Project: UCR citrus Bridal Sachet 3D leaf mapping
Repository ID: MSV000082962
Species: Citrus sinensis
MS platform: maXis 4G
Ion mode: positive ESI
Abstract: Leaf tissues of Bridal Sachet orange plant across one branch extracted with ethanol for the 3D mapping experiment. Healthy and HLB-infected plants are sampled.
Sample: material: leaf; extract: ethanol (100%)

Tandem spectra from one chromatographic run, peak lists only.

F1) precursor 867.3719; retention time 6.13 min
453.1712 , 100 | 454.1711 , 25 | 455.1678 , 13

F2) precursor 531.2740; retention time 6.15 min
111.0429 , 12 | 115.0643 , 15 | 119.0826 , 100 | 158.9784 , 13 | 173.0831 , 12 | 199.0490 , 11 | 221.1454 , 15 | 255.0802 , 16 | 281.1312 , 12 | 307.1219 , 11 |
377.0696 , 14 | 394.1142 , 12 | 397.1559 , 13 | 437.1993 , 95 | 438.1930 , 15 | 447.5347 , 11 | 499.2258 , 12 | 531.2688 , 20

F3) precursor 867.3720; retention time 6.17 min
108.0509 , 3 | 157.0835 , 4 | 171.1221 , 3 | 314.1323 , 3 | 351.2561 , 4 | 453.1193 , 3 | 453.1669 , 100 | 454.1711 , 29 | 455.1737 , 27 | 456.1786 , 8 |
499.1327 , 3 | 537.7695 , 3 | 640.7178 , 3 | 650.3806 , 3 | 671.4177 , 3 | 684.1154 , 3 | 694.2989 , 3 | 703.3813 , 5

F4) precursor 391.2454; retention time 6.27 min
120.0839 , 13 | 148.8989 , 9 | 197.0102 , 10 | 257.0797 , 10 | 270.1345 , 13 | 282.9243 , 8 | 311.1306 , 10 | 331.0836 , 33 | 347.2862 , 11 | 352.1898 , 9 |
356.0846 , 21 | 359.0784 , 27 | 364.1671 , 13 | 368.1935 , 12 | 374.0953 , 19 | 389.1161 , 42 | 389.1967 , 8 | 391.2475 , 100

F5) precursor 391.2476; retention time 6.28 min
163.0038 , 7 | 223.1351 , 8 | 241.0885 , 6 | 255.0359 , 8 | 257.3195 , 6 | 265.0411 , 5 | 269.1744 , 8 | 286.9266 , 5 | 324.9807 , 6 | 331.0845 , 11 |
332.1869 , 6 | 340.1563 , 6 | 341.0795 , 8 | 355.0634 , 7 | 359.0943 , 8 | 385.2216 , 7 | 389.1273 , 51 | 391.2469 , 100

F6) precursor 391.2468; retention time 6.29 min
127.0723 , 7 | 151.0256 , 6 | 205.0176 , 8 | 246.0601 , 9 | 270.0574 , 7 | 270.8583 , 6 | 275.1481 , 11 | 277.1810 , 6 | 297.0795 , 6 | 299.1281 , 11 |
302.0408 , 7 | 322.1750 , 9 | 332.0994 , 6 | 334.1096 , 7 | 356.0941 , 9 | 374.1002 , 6 | 389.1213 , 79 | 391.2430 , 100

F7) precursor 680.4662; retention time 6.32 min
81.0698 , 5 | 243.2096 , 4 | 261.2320 , 4 | 266.2124 , 4 | 271.1747 , 4 | 327.7396 , 4 | 349.1424 , 4 | 444.8374 , 4 | 501.1203 , 4 | 556.2892 , 4 |
562.2435 , 5 | 576.9295 , 5 | 621.4196 , 4 | 659.0788 , 5 | 672.2310 , 4 | 677.4233 , 5 | 678.3773 , 4 | 680.4683 , 100

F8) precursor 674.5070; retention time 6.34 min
117.0888 , 22 | 156.0729 , 17 | 175.1287 , 31 | 233.1469 , 20 | 233.1720 , 31 | 241.1040 , 22 | 268.9320 , 15 | 291.2163 , 40 | 292.2256 , 18 | 349.2628 , 27 |
367.2758 , 15 | 408.2880 , 22 | 425.0608 , 15 | 465.3398 , 15 | 657.4718 , 40 | 658.4789 , 31 | 659.4971 , 19 | 674.5100 , 100

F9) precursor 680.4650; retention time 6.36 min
87.0412 , 3 | 107.0794 , 3 | 273.1703 , 3 | 279.2373 , 3 | 329.1943 , 2 | 367.1454 , 3 | 396.1993 , 3 | 397.1765 , 4 | 400.1683 , 3 | 415.1613 , 3 |
508.0810 , 3 | 546.3595 , 3 | 564.3915 , 3 | 575.1548 , 3 | 622.4661 , 3 | 635.4061 , 5 | 677.4528 , 3 | 680.4622 , 100

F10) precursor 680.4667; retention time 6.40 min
137.1234 , 6 | 149.0125 , 5 | 165.1238 , 7 | 174.1358 , 4 | 223.1237 , 5 | 261.2173 , 7 | 262.2241 , 8 | 322.8504 , 4 | 349.0063 , 5 | 353.2729 , 4 |
397.0933 , 4 | 420.4046 , 8 | 542.0053 , 5 | 595.1408 , 5 | 608.1981 , 8 | 611.9677 , 5 | 620.8369 , 4 | 680.4615 , 100

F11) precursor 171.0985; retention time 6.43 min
84.9538 , 15 | 131.0668 , 7 | 146.0748 , 8 | 149.0103 , 14 | 159.0323 , 7 | 171.0977 , 100

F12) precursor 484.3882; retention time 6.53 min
100.0756 , 14 | 101.0930 , 27 | 117.0873 , 73 | 159.1351 , 26 | 175.1334 , 44 | 176.1431 , 19 | 177.1323 , 13 | 217.1830 , 15 | 233.1727 , 47 | 280.2646 , 12 |
291.2189 , 19 | 293.2350 , 19 | 316.0610 , 19 | 436.6766 , 15 | 453.1804 , 13 | 467.3630 , 100 | 481.2677 , 14 | 484.3871 , 92

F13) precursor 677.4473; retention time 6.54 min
132.9855 , 4 | 162.9941 , 4 | 233.0326 , 4 | 255.9038 , 5 | 302.9377 , 3 | 390.0477 , 3 | 445.8517 , 3 | 455.1516 , 5 | 503.3084 , 5 | 549.3654 , 3 |
559.4167 , 6 | 582.7300 , 4 | 645.4301 , 4 | 658.4885 , 3 | 663.1774 , 4 | 674.4950 , 5 | 675.4438 , 7 | 677.4469 , 100

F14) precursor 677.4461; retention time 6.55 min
115.0695 , 2 | 133.0831 , 3 | 203.0585 , 2 | 237.1477 , 3 | 325.8890 , 3 | 380.8356 , 2 | 382.9538 , 3 | 428.3156 , 3 | 433.1957 , 4 | 484.9530 , 2 |
518.8005 , 2 | 531.9972 , 4 | 560.1805 , 3 | 599.4502 , 2 | 661.4153 , 4 | 662.5825 , 3 | 674.4922 , 6 | 677.4441 , 100

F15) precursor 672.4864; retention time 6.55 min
101.0556 , 19 | 117.0742 , 33 | 117.0935 , 47 | 135.0984 , 27 | 175.1263 , 34 | 203.0428 , 24 | 317.0511 , 28 | 346.9402 , 20 | 347.2297 , 21 | 349.2722 , 28 |
521.7299 , 20 | 534.5472 , 21 | 571.3308 , 21 | 632.2110 , 24 | 657.4805 , 24 | 669.4203 , 75 | 670.4189 , 23 | 672.4879 , 100

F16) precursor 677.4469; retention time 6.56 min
121.0608 , 3 | 149.0918 , 2 | 233.1740 , 2 | 243.1346 , 2 | 286.9320 , 2 | 342.0844 , 2 | 438.1975 , 2 | 479.0706 , 2 | 508.7005 , 2 | 542.5172 , 2 |
632.8836 , 2 | 633.1987 , 2 | 657.4728 , 2 | 673.4868 , 2 | 674.4948 , 6 | 674.5443 , 4 | 675.5037 , 3 | 677.4495 , 100

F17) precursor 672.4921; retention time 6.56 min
117.0855 , 33 | 149.0964 , 14 | 173.1223 , 12 | 174.1268 , 15 | 175.1346 , 16 | 233.1730 , 25 | 334.1596 , 12 | 352.9706 , 17 | 436.8464 , 14 | 463.3370 , 14 |
512.0337 , 15 | 553.0420 , 13 | 565.5051 , 15 | 604.6036 , 13 | 669.3004 , 16 | 669.4108 , 47 | 670.4342 , 27 | 672.4968 , 100

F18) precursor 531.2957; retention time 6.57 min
121.1025 , 12 | 160.0542 , 12 | 163.1129 , 10 | 168.0940 , 12 | 178.9426 , 13 | 179.0938 , 15 | 188.0949 , 14 | 203.1617 , 10 | 209.1101 , 12 | 234.1942 , 12 |
255.0494 , 11 | 261.2023 , 12 | 278.2364 , 14 | 331.1470 , 10 | 489.1965 , 12 | 511.3856 , 17 | 528.3871 , 10 | 531.2902 , 100

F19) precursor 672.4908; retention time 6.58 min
115.0731 , 24 | 117.0952 , 17 | 131.1046 , 15 | 133.0809 , 13 | 175.1294 , 25 | 199.0945 , 12 | 231.1614 , 19 | 277.2193 , 15 | 313.1794 , 13 | 481.6869 , 18 |
493.1414 , 14 | 591.5148 , 17 | 652.1262 , 15 | 669.3379 , 14 | 669.4103 , 52 | 670.3633 , 17 | 670.4291 , 26 | 672.4989 , 100

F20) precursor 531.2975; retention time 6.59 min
89.0586 , 12 | 133.0830 , 14 | 167.1162 , 27 | 177.0876 , 12 | 227.0999 , 12 | 307.0804 , 18 | 320.1552 , 13 | 323.1505 , 15 | 338.9807 , 14 | 380.8648 , 16 |
395.0592 , 12 | 415.2596 , 12 | 430.0635 , 13 | 498.4947 , 13 | 508.2728 , 11 | 515.3897 , 24 | 516.3655 , 14 | 531.2983 , 100

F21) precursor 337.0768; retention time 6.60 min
81.0628 , 2 | 84.0824 , 2 | 176.9294 , 2 | 223.0625 , 1 | 225.0746 , 2 | 227.0459 , 1 | 228.9547 , 2 | 229.0289 , 4 | 233.0496 , 2 | 234.9434 , 1 |
263.0062 , 1 | 275.0912 , 1 | 297.0848 , 2 | 300.0790 , 1 | 333.2307 , 1 | 335.0663 , 2 | 335.2276 , 2 | 337.0772 , 100

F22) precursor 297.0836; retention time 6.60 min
209.0037 , 17 | 210.1315 , 11 | 211.0074 , 11 | 225.0419 , 58 | 226.0426 , 12 | 227.0189 , 12 | 227.0470 , 14 | 228.9981 , 16 | 248.0943 , 11 | 249.1444 , 11 |
265.0173 , 15 | 266.9980 , 88 | 267.9983 , 27 | 281.0509 , 58 | 282.0451 , 15 | 283.0302 , 100 | 284.0313 , 23 | 297.0796 , 19

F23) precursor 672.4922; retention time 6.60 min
75.0334 , 19 | 117.0878 , 55 | 175.1302 , 36 | 177.1298 , 16 | 248.1566 , 9 | 307.2031 , 10 | 445.1138 , 11 | 530.4370 , 12 | 531.1424 , 13 | 561.0623 , 9 |
605.3938 , 10 | 615.3433 , 11 | 620.7336 , 11 | 658.5258 , 10 | 666.6979 , 11 | 669.4265 , 28 | 670.4169 , 10 | 672.4894 , 100

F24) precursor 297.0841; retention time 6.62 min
91.0592 , 24 | 186.0305 , 21 | 186.9273 , 21 | 189.1669 , 20 | 196.9738 , 46 | 198.9678 , 41 | 205.0157 , 21 | 225.0490 , 32 | 266.9939 , 100 | 267.9993 , 21 |
268.9588 , 21 | 281.0539 , 67 | 282.0520 , 23 | 282.2871 , 21 | 283.0193 , 42 | 284.0349 , 36 | 295.1824 , 24 | 297.0866 , 55

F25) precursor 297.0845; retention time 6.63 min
89.0541 , 34 | 200.0126 , 66 | 208.9960 , 46 | 223.0639 , 32 | 224.0450 , 38 | 225.0470 , 79 | 227.0233 , 100 | 231.9822 , 50 | 250.9100 , 39 | 258.9211 , 34 |
266.9981 , 79 | 272.1628 , 52 | 275.2590 , 59 | 281.0488 , 32 | 283.0153 , 46 | 283.0340 , 38 | 284.0211 , 32 | 285.1321 , 41

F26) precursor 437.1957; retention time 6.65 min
179.0266 , 6 | 197.0116 , 5 | 218.8906 , 6 | 300.9929 , 7 | 315.0919 , 11 | 319.1073 , 7 | 324.9128 , 6 | 328.9487 , 5 | 344.0964 , 6 | 364.8916 , 7 |
369.6843 , 7 | 390.7101 , 5 | 390.8727 , 6 | 392.8694 , 9 | 407.1797 , 8 | 409.1178 , 7 | 414.2303 , 7 | 437.1965 , 100

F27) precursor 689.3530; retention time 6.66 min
133.0740 , 16 | 208.1426 , 10 | 211.1307 , 9 | 305.2068 , 12 | 365.9570 , 8 | 465.2102 , 11 | 488.3170 , 10 | 490.3145 , 11 | 530.6789 , 12 | 564.6124 , 10 |
597.0638 , 14 | 604.3755 , 10 | 628.1623 , 11 | 638.2247 , 10 | 643.6808 , 11 | 657.2467 , 9 | 658.4017 , 12 | 689.3524 , 100

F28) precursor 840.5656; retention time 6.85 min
87.0420 , 13 | 89.0552 , 25 | 133.0880 , 10 | 177.1124 , 13 | 219.1662 , 8 | 232.9594 , 8 | 233.1931 , 12 | 248.1586 , 8 | 480.3463 , 10 | 541.9565 , 8 |
555.7803 , 9 | 657.1729 , 7 | 673.4348 , 9 | 823.5516 , 26 | 837.3148 , 8 | 837.4661 , 9 | 838.4462 , 7 | 840.5647 , 100

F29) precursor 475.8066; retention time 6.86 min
89.0560 , 38 | 133.0854 , 53 | 134.0898 , 28 | 144.0760 , 29 | 166.0897 , 36 | 177.1088 , 100 | 221.1380 , 26 | 239.1526 , 26 | 265.1629 , 30 | 304.7021 , 38 |
315.2159 , 23 | 326.2079 , 22 | 371.2292 , 34 | 393.2115 , 26 | 415.2613 , 25 | 456.3077 , 31 | 467.7801 , 39 | 475.8135 , 24

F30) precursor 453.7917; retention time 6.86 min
87.0428 , 30 | 89.0576 , 20 | 117.0896 , 23 | 131.0826 , 22 | 133.0844 , 100 | 152.1229 , 19 | 164.1019 , 32 | 166.0894 , 35 | 171.9559 , 22 | 177.1190 , 49 |
192.9945 , 19 | 260.1777 , 20 | 304.1917 , 29 | 315.7164 , 22 | 326.2174 , 30 | 434.3042 , 20 | 437.2441 , 27 | 445.2862 , 30

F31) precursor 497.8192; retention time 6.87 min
89.0563 , 95 | 90.0570 , 26 | 133.0846 , 68 | 147.0796 , 25 | 149.0955 , 36 | 166.0918 , 40 | 177.1123 , 100 | 210.1172 , 39 | 221.1356 , 91 | 232.1282 , 73 |
254.1416 , 36 | 259.2064 , 31 | 283.1838 , 26 | 337.2259 , 36 | 478.8109 , 28 | 486.8305 , 45 | 489.3072 , 72 | 489.8090 , 50

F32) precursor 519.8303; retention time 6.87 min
89.0552 , 100 | 133.0830 , 90 | 144.0771 , 37 | 147.0782 , 29 | 175.0957 , 28 | 177.1113 , 49 | 188.1015 , 49 | 191.0977 , 28 | 199.1236 , 58 | 210.1189 , 31 |
243.1554 , 54 | 276.1532 , 53 | 348.2258 , 33 | 371.2350 , 37 | 393.2097 , 40 | 459.2918 , 37 | 481.2653 , 38 | 511.3165 , 28

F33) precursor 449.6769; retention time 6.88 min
84.0404 , 29 | 89.0556 , 12 | 130.0469 , 100 | 131.0524 , 14 | 180.0352 , 12 | 252.0940 , 16 | 264.9417 , 10 | 265.1807 , 10 | 282.1075 , 12 | 282.1805 , 11 |
313.1819 , 9 | 367.1986 , 9 | 396.1521 , 11 | 418.1607 , 13 | 418.2197 , 10 | 441.1622 , 24 | 442.6768 , 11 | 449.6816 , 68

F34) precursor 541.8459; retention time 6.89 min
89.0548 , 100 | 144.0733 , 22 | 175.0948 , 37 | 177.1137 , 60 | 210.1175 , 21 | 221.1333 , 41 | 232.1297 , 72 | 243.1529 , 95 | 247.1457 , 22 | 252.1689 , 44 |
276.1566 , 47 | 295.6859 , 24 | 348.2290 , 38 | 520.3347 , 20 | 525.2840 , 19 | 530.8501 , 28 | 533.8337 , 48 | 539.3640 , 22

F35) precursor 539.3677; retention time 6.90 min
89.0557 , 21 | 133.0839 , 22 | 161.0920 , 23 | 177.1118 , 41 | 199.1158 , 17 | 208.1417 , 21 | 221.1335 , 15 | 243.1532 , 17 | 276.1611 , 41 | 298.1662 , 36 |
315.2314 , 22 | 432.4854 , 16 | 463.1126 , 16 | 477.2691 , 15 | 507.4989 , 15 | 527.1441 , 15 | 537.3371 , 100 | 539.3617 , 19

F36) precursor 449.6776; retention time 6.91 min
84.0396 , 12 | 130.0485 , 69 | 166.0860 , 10 | 230.0913 , 10 | 238.1004 , 10 | 243.0420 , 12 | 287.1225 , 12 | 301.0976 , 10 | 336.1585 , 11 | 380.6654 , 10 |
388.1570 , 15 | 411.1631 , 20 | 418.1635 , 13 | 428.1813 , 12 | 442.1548 , 10 | 442.8745 , 11 | 444.7853 , 10 | 449.6780 , 100

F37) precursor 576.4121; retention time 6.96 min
87.0344 , 13 | 125.1269 , 15 | 165.0856 , 18 | 177.1115 , 15 | 233.1927 , 13 | 299.1417 , 12 | 355.1555 , 15 | 417.9130 , 19 | 419.6679 , 12 | 434.2863 , 15 |
448.2769 , 16 | 527.5011 , 18 | 544.8331 , 13 | 559.3962 , 34 | 560.3826 , 27 | 567.7673 , 14 | 574.3526 , 19 | 576.4155 , 100

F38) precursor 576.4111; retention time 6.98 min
121.0458 , 13 | 121.0644 , 15 | 155.0812 , 12 | 177.1073 , 13 | 188.0848 , 15 | 277.2152 , 23 | 322.2446 , 13 | 352.9434 , 12 | 369.8739 , 13 | 447.2724 , 14 |
461.6712 , 14 | 503.3016 , 15 | 508.9961 , 12 | 527.0169 , 17 | 559.3743 , 40 | 561.3907 , 14 | 573.2772 , 14 | 576.4180 , 100

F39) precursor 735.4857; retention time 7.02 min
135.0761 , 4 | 139.0714 , 3 | 143.0793 , 4 | 275.1960 , 3 | 279.1061 , 4 | 279.1479 , 3 | 281.1694 , 3 | 285.1104 , 3 | 297.0709 , 3 | 315.1751 , 4 |
395.1527 , 4 | 547.0715 , 3 | 594.5569 , 3 | 599.3570 , 3 | 691.0490 , 3 | 732.5530 , 6 | 733.4843 , 5 | 735.4886 , 100

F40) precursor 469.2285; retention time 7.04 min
177.0561 , 14 | 182.0576 , 12 | 243.0798 , 12 | 259.0928 , 10 | 265.1602 , 12 | 274.9087 , 11 | 281.1048 , 18 | 297.0873 , 16 | 299.1210 , 20 | 300.1230 , 16 |
300.1564 , 12 | 322.1413 , 12 | 333.1674 , 10 | 351.1775 , 12 | 378.0182 , 12 | 460.2189 , 100 | 460.7326 , 30 | 469.2273 , 29

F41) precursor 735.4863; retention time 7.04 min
87.0416 , 4 | 117.0870 , 3 | 191.0572 , 3 | 203.0385 , 3 | 231.1564 , 5 | 232.0962 , 3 | 273.1890 , 3 | 276.2014 , 3 | 288.9256 , 3 | 399.1366 , 3 |
430.0347 , 3 | 520.3370 , 3 | 540.8268 , 4 | 665.1917 , 3 | 669.3979 , 3 | 715.5223 , 4 | 716.8593 , 4 | 735.4868 , 100

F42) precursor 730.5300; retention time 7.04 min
115.0739 , 100 | 118.0919 , 38 | 133.0846 , 45 | 149.0916 , 41 | 155.0703 , 31 | 176.1366 , 33 | 279.1593 , 38 | 289.2045 , 40 | 291.2241 , 38 | 347.2332 , 33 |
349.2520 , 34 | 427.1688 , 34 | 449.8152 , 38 | 527.3767 , 38 | 598.1132 , 36 | 667.7655 , 64 | 715.5140 , 47 | 728.5134 , 45

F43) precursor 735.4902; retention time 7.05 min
117.0856 , 2 | 259.2047 , 2 | 323.0485 , 2 | 365.2636 , 2 | 397.8546 , 2 | 418.2258 , 2 | 483.0595 , 2 | 487.7850 , 2 | 503.2714 , 2 | 554.4155 , 3 |
561.3546 , 2 | 655.4177 , 2 | 716.5118 , 2 | 731.4451 , 2 | 732.5348 , 7 | 733.4558 , 4 | 733.5324 , 2 | 735.4869 , 100

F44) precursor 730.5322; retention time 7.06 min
90.0537 , 22 | 99.0781 , 11 | 115.0720 , 22 | 117.0904 , 14 | 292.2309 , 11 | 300.9928 , 13 | 322.8343 , 11 | 332.8331 , 12 | 350.2597 , 14 | 465.3232 , 11 |
560.8007 , 11 | 562.9026 , 12 | 567.8056 , 11 | 581.3083 , 14 | 692.6921 , 11 | 694.2742 , 15 | 714.5161 , 13 | 730.5375 , 100

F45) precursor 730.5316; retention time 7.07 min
115.0779 , 10 | 175.1322 , 43 | 219.0358 , 11 | 231.1632 , 12 | 233.1707 , 15 | 235.0472 , 12 | 281.1263 , 12 | 297.0216 , 11 | 323.0208 , 12 | 339.1952 , 12 |
349.2581 , 10 | 431.2406 , 11 | 481.0798 , 14 | 620.8375 , 10 | 663.1873 , 10 | 716.4885 , 12 | 727.3997 , 10 | 730.5342 , 100

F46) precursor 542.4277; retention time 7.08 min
101.0914 , 24 | 117.0885 , 91 | 159.1356 , 62 | 173.0297 , 27 | 175.1297 , 85 | 199.1258 , 28 | 213.9897 , 25 | 291.2402 , 25 | 322.8345 , 23 | 361.2123 , 27 |
466.8017 , 28 | 498.4951 , 27 | 507.5034 , 28 | 525.2972 , 24 | 525.3924 , 91 | 526.3936 , 47 | 528.5658 , 24 | 542.4266 , 100

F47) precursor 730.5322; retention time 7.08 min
81.0649 , 22 | 115.0555 , 22 | 117.0881 , 41 | 130.0719 , 20 | 175.1377 , 28 | 177.1169 , 20 | 207.1404 , 23 | 232.0947 , 23 | 262.1080 , 20 | 271.1857 , 20 |
291.2278 , 23 | 326.0972 , 20 | 408.3160 , 19 | 427.1506 , 18 | 436.8379 , 18 | 653.5771 , 20 | 705.5355 , 19 | 730.5297 , 100

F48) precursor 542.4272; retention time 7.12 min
101.0945 , 26 | 116.0564 , 27 | 117.0898 , 57 | 155.0998 , 22 | 159.1349 , 42 | 169.0220 , 21 | 175.1434 , 22 | 177.1097 , 63 | 199.1168 , 28 | 217.1854 , 22 |
297.9924 , 29 | 306.9156 , 24 | 321.0738 , 23 | 362.7650 , 22 | 391.3024 , 23 | 525.4146 , 51 | 540.8804 , 30 | 542.4295 , 100

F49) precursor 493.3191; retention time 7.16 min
89.0525 , 11 | 101.0930 , 11 | 140.9658 , 15 | 156.9288 , 8 | 177.1133 , 12 | 220.8991 , 8 | 224.9007 , 7 | 273.2104 , 9 | 282.1491 , 10 | 336.0603 , 9 |
336.8781 , 13 | 342.1990 , 15 | 350.1022 , 15 | 375.0759 , 13 | 415.2207 , 8 | 432.2820 , 9 | 483.2828 , 9 | 493.3152 , 100

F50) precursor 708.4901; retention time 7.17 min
89.0553 , 25 | 133.0822 , 23 | 165.0851 , 23 | 199.1347 , 12 | 210.1249 , 15 | 277.2172 , 25 | 288.0500 , 11 | 305.1133 , 13 | 375.1130 , 11 | 434.8584 , 11 |
484.8703 , 15 | 507.7112 , 11 | 636.1909 , 12 | 639.9795 , 15 | 664.1746 , 12 | 691.4472 , 16 | 705.4142 , 23 | 708.4989 , 100

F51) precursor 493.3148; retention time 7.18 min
118.9230 , 8 | 163.1086 , 8 | 188.1076 , 15 | 208.0445 , 9 | 217.0998 , 9 | 292.2001 , 9 | 312.1253 , 8 | 341.1203 , 6 | 361.0733 , 8 | 361.2369 , 11 |
416.7083 , 8 | 417.2286 , 7 | 447.0220 , 7 | 475.2746 , 6 | 486.8360 , 9 | 490.3763 , 7 | 491.2955 , 7 | 493.3183 , 100

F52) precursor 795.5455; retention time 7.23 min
87.0382 , 4 | 117.0907 , 10 | 185.0379 , 4 | 219.1277 , 4 | 233.1952 , 4 | 243.0897 , 5 | 277.2200 , 7 | 427.1619 , 4 | 434.0478 , 4 | 493.2141 , 9 |
554.2924 , 4 | 562.7411 , 4 | 760.2402 , 6 | 779.5089 , 4 | 791.4196 , 4 | 791.5923 , 5 | 793.3218 , 4 | 795.5452 , 100

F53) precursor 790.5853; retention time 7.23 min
99.0789 , 17 | 117.0890 , 30 | 164.9920 , 23 | 175.1264 , 46 | 233.1848 , 61 | 267.1599 , 17 | 292.2206 , 20 | 301.0783 , 24 | 351.2287 , 20 | 416.0527 , 17 |
465.3768 , 17 | 483.3293 , 17 | 485.2733 , 17 | 637.3256 , 18 | 737.4970 , 17 | 787.4779 , 22 | 787.5255 , 19 | 790.5875 , 100

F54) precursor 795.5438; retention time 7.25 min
117.0889 , 8 | 133.0789 , 4 | 175.1322 , 5 | 177.0494 , 4 | 233.1907 , 8 | 234.2059 , 4 | 238.9951 , 4 | 245.0796 , 4 | 251.0521 , 7 | 277.2176 , 4 |
401.2072 , 4 | 534.2487 , 4 | 553.3042 , 4 | 691.7740 , 4 | 779.5184 , 7 | 791.5880 , 5 | 793.4328 , 5 | 795.5460 , 100

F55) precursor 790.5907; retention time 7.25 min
99.0740 , 15 | 115.0705 , 20 | 117.0864 , 25 | 175.1309 , 21 | 207.1474 , 16 | 319.2256 , 15 | 349.2739 , 30 | 353.4356 , 20 | 361.2328 , 14 | 407.3080 , 14 |
415.0742 , 19 | 457.2064 , 17 | 465.2117 , 19 | 499.0124 , 28 | 723.6562 , 16 | 743.0190 , 15 | 774.5806 , 16 | 790.5952 , 100

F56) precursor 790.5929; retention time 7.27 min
94.0366 , 16 | 107.0807 , 14 | 115.0744 , 17 | 117.0889 , 45 | 175.1257 , 18 | 207.1030 , 15 | 233.1738 , 54 | 268.1626 , 14 | 281.1794 , 19 | 331.2149 , 15 |
367.2701 , 14 | 465.3413 , 22 | 556.3733 , 21 | 591.0724 , 16 | 657.3931 , 14 | 733.4323 , 16 | 773.5718 , 29 | 790.5903 , 100

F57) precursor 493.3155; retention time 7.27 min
96.9863 , 14 | 100.9999 , 6 | 166.0861 , 9 | 175.1078 , 7 | 184.0731 , 8 | 188.0675 , 7 | 198.0013 , 10 | 259.1116 , 7 | 260.2025 , 7 | 306.9060 , 8 |
363.8530 , 8 | 413.1795 , 8 | 415.0501 , 10 | 430.7673 , 13 | 431.7714 , 10 | 446.7238 , 7 | 473.3327 , 6 | 493.3179 , 100

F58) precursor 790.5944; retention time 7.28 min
125.0989 , 11 | 173.0232 , 12 | 175.1298 , 34 | 189.0915 , 13 | 228.9457 , 11 | 233.1823 , 28 | 283.1838 , 11 | 287.1593 , 12 | 349.2599 , 16 | 407.1797 , 35 |
408.1968 , 14 | 436.2820 , 11 | 523.3908 , 13 | 537.2593 , 12 | 555.3731 , 15 | 705.3509 , 12 | 774.5720 , 13 | 790.5851 , 100

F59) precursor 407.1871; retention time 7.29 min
133.0621 , 9 | 155.0923 , 14 | 197.9533 , 11 | 229.1466 , 11 | 233.1725 , 9 | 257.2265 , 6 | 277.0909 , 8 | 315.9123 , 7 | 328.1381 , 9 | 331.2581 , 5 |
357.1609 , 8 | 393.1500 , 11 | 405.0041 , 8 | 405.2683 , 100 | 405.4703 , 13

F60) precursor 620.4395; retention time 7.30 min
89.0577 , 24 | 109.0665 , 11 | 113.1222 , 9 | 121.0612 , 11 | 133.0834 , 31 | 163.1071 , 8 | 233.1946 , 13 | 277.2212 , 14 | 309.1946 , 8 | 520.6379 , 11 |
586.3578 , 9 | 602.5638 , 15 | 603.4213 , 41 | 604.3953 , 9 | 605.4108 , 9 | 617.3615 , 11 | 618.3878 , 10 | 620.4421 , 100

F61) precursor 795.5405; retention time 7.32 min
80.9472 , 3 | 117.0890 , 4 | 133.0820 , 4 | 177.0988 , 3 | 229.1477 , 3 | 233.1848 , 3 | 277.2181 , 5 | 287.1596 , 4 | 409.1117 , 4 | 475.2840 , 4 |
775.3897 , 3 | 779.5278 , 4 | 791.3682 , 5 | 791.5905 , 6 | 792.4139 , 5 | 792.5680 , 10 | 793.5749 , 7 | 795.5435 , 100

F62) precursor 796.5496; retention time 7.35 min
89.0559 , 8 | 97.0254 , 6 | 122.0506 , 7 | 147.0810 , 7 | 215.0881 , 7 | 233.1866 , 5 | 259.2123 , 8 | 312.2940 , 6 | 338.2955 , 6 | 342.0786 , 6 |
416.2552 , 6 | 439.8828 , 6 | 476.0420 , 6 | 545.3566 , 7 | 690.7065 , 7 | 780.5384 , 6 | 792.6179 , 6 | 796.5447 , 100

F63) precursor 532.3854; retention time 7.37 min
89.0568 , 54 | 133.0834 , 31 | 165.0880 , 41 | 177.1063 , 12 | 209.1225 , 18 | 221.1396 , 17 | 234.1841 , 11 | 278.2176 , 12 | 304.1013 , 12 | 316.2032 , 11 |
321.2475 , 13 | 403.2354 , 21 | 447.0524 , 14 | 458.9449 , 12 | 489.9863 , 12 | 515.3585 , 98 | 516.3719 , 31 | 532.3890 , 100

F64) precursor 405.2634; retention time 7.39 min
109.0259 , 9 | 113.0220 , 7 | 135.0761 , 6 | 185.1173 , 13 | 244.0870 , 6 | 261.1041 , 15 | 266.9106 , 5 | 276.1221 , 7 | 307.1440 , 5 | 318.9162 , 7 |
328.8889 , 4 | 331.0205 , 5 | 344.9754 , 5 | 346.1854 , 5 | 353.1158 , 6 | 357.9988 , 9 | 403.1906 , 12 | 405.2660 , 100

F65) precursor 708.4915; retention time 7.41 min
91.0481 , 4 | 97.0594 , 4 | 133.0812 , 10 | 175.1569 , 4 | 177.1070 , 5 | 233.1374 , 5 | 244.2311 , 4 | 271.1405 , 4 | 275.1969 , 4 | 277.2244 , 5 |
357.2559 , 5 | 432.2100 , 5 | 512.7076 , 4 | 555.7593 , 6 | 691.4701 , 17 | 692.4594 , 12 | 706.2232 , 4 | 708.4948 , 100

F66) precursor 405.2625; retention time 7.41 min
121.0640 , 7 | 151.0111 , 9 | 167.0275 , 8 | 169.0963 , 5 | 225.0450 , 9 | 229.1407 , 10 | 288.9017 , 8 | 293.2233 , 5 | 294.1184 , 6 | 321.2188 , 5 |
355.1270 , 4 | 357.1090 , 10 | 361.1797 , 8 | 373.1146 , 10 | 403.1433 , 6 | 403.2289 , 5 | 405.2646 , 100

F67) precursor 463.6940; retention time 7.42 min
84.0383 , 18 | 89.0562 , 13 | 130.0488 , 48 | 177.0317 , 24 | 252.1039 , 16 | 273.0984 , 11 | 296.1267 , 12 | 335.2662 , 16 | 348.1634 , 12 | 366.1203 , 11 |
371.0242 , 12 | 389.3612 , 12 | 426.1803 , 35 | 426.6847 , 15 | 447.6828 , 16 | 455.1768 , 11 | 455.6805 , 11 | 463.6961 , 100

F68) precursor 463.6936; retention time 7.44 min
130.0481 , 49 | 131.0478 , 29 | 177.0368 , 19 | 177.9891 , 12 | 228.0964 , 12 | 243.0552 , 12 | 252.1015 , 16 | 259.1079 , 11 | 273.1365 , 14 | 331.6625 , 19 |
399.1670 , 11 | 410.1639 , 10 | 416.6731 , 20 | 433.2406 , 11 | 434.6842 , 10 | 455.6901 , 12 | 459.2183 , 21 | 463.6942 , 100

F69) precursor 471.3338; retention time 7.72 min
89.0557 , 60 | 121.0633 , 31 | 133.0829 , 53 | 165.0900 , 20 | 177.0302 , 15 | 177.1122 , 41 | 209.1181 , 31 | 210.1199 , 15 | 233.1924 , 19 | 247.0877 , 13 |
252.0908 , 14 | 263.1328 , 19 | 277.2233 , 40 | 359.2106 , 54 | 408.7483 , 19 | 424.7302 , 16 | 427.9108 , 13 | 471.3371 , 100

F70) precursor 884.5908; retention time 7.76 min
89.0541 , 11 | 117.0657 , 6 | 133.0831 , 25 | 147.0759 , 8 | 150.0662 , 6 | 150.0959 , 13 | 212.1197 , 7 | 233.1886 , 35 | 259.1987 , 7 | 262.2226 , 8 |
277.2207 , 11 | 278.2454 , 6 | 392.4359 , 8 | 459.7693 , 7 | 540.4150 , 8 | 811.2309 , 7 | 882.5591 , 9 | 884.5913 , 100

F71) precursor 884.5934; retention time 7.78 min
87.0393 , 14 | 107.0661 , 8 | 121.0608 , 17 | 123.0839 , 8 | 134.0883 , 10 | 161.0967 , 8 | 221.1615 , 11 | 233.1926 , 33 | 277.2185 , 19 | 301.1669 , 8 |
331.1729 , 9 | 397.2102 , 9 | 464.2556 , 8 | 580.3611 , 7 | 611.4601 , 7 | 808.1445 , 7 | 867.5612 , 20 | 884.5977 , 100

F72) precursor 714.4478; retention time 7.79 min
101.0576 , 5 | 199.0959 , 8 | 216.0896 , 4 | 219.0851 , 3 | 278.2177 , 5 | 287.1492 , 4 | 303.1416 , 4 | 370.1896 , 3 | 375.1967 , 5 | 463.2577 , 6 |
513.7799 , 3 | 539.3653 , 5 | 557.3876 , 4 | 636.4470 , 3 | 641.3495 , 8 | 693.4720 , 3 | 710.4971 , 4 | 714.4482 , 100

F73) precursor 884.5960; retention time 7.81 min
87.0406 , 7 | 121.0597 , 11 | 147.0777 , 20 | 171.1038 , 7 | 173.0423 , 10 | 233.1897 , 19 | 277.2166 , 9 | 313.2762 , 8 | 397.3050 , 9 | 690.2090 , 13 |
714.8726 , 8 | 772.4743 , 8 | 817.1130 , 9 | 818.9973 , 8 | 867.5699 , 13 | 868.5607 , 11 | 870.5826 , 11 | 884.5948 , 100

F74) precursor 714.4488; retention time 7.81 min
215.0922 , 4 | 233.1917 , 3 | 259.1224 , 3 | 287.1492 , 6 | 303.1392 , 4 | 331.1740 , 4 | 347.1630 , 8 | 376.2259 , 4 | 463.2459 , 6 | 463.2729 , 3 |
479.2518 , 4 | 539.3756 , 5 | 587.8618 , 3 | 620.7382 , 3 | 641.3489 , 5 | 710.5062 , 4 | 711.5089 , 4 | 714.4495 , 100
